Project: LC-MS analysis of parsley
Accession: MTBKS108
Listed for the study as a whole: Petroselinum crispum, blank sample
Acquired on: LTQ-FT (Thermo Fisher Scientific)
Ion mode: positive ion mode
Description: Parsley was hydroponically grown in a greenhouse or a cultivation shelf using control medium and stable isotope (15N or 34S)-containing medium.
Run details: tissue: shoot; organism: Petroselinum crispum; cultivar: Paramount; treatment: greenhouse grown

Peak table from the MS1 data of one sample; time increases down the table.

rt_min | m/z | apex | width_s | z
101.67 | 780.4809 | 5.6e4 | 10 | 1
101.67 | 836.5070 | 5.6e4 | 13 | 1
101.67 | 573.3318 | 4.4e4 | 12 | -
101.67 | 550.3177 | 4.0e4 | 17 | 1
101.67 | 794.4597 | 3.8e4 | 13 | 1
101.67 | 150.4936 | 3.1e4 | 10 | -
101.70 | 773.3478 | 6.7e4 | 13 | 1
101.70 | 819.4915 | 5.6e4 | 13 | 1
101.70 | 805.4756 | 4.8e4 | 12 | 1
101.73 | 203.1796 | 6.6e4 | 11 | -
101.73 | 480.4112 | 3.5e4 | 25 | -
101.73 | 267.2110 | 3.4e4 | 15 | -
101.76 | 393.2793 | 1.1e5 | 11 | 1
101.76 | 705.5660 | 5.9e4 | 10 | 1
101.76 | 262.2168 | 2.8e4 | 6 | -
101.78 | 643.5890 | 1.1e5 | 18 | 1
101.78 | 392.2715 | 4.4e4 | 8 | -
101.78 | 590.3674 | 3.4e4 | 9 | 2
101.78 | 203.1789 | 2.8e4 | 16 | -
101.81 | 666.6052 | 1.1e5 | 18 | 1
101.81 | 752.3950 | 4.4e4 | 6 | -
101.81 | 552.4677 | 3.9e4 | 18 | -
101.81 | 1227.6638 | 2.8e4 | 20 | -
101.81 | 937.8659 | 2.8e4 | 21 | -
101.83 | 581.5438 | 7.6e4 | 6 | -
101.83 | 649.9589 | 7.5e4 | 15 | -
101.83 | 526.1602 | 7.3e4 | 18 | -
101.83 | 613.8506 | 5.8e4 | 8 | -
101.83 | 480.4067 | 5.1e4 | 18 | -
101.83 | 736.6171 | 5.0e4 | 21 | -
101.83 | 849.9402 | 3.9e4 | 15 | -
101.83 | 441.9762 | 3.7e4 | 16 | -
101.83 | 602.3451 | 3.4e4 | 9 | 1
101.83 | 356.4341 | 3.0e4 | 13 | -
101.83 | 653.5738 | 3.0e4 | 20 | 1
101.86 | 711.4331 | 1.1e5 | 13 | 1
101.86 | 1381.1176 | 5.0e4 | 13 | -
101.86 | 690.5831 | 4.5e4 | 26 | -
101.86 | 1104.9106 | 4.3e4 | 18 | -
101.86 | 675.7509 | 3.7e4 | 122 | -
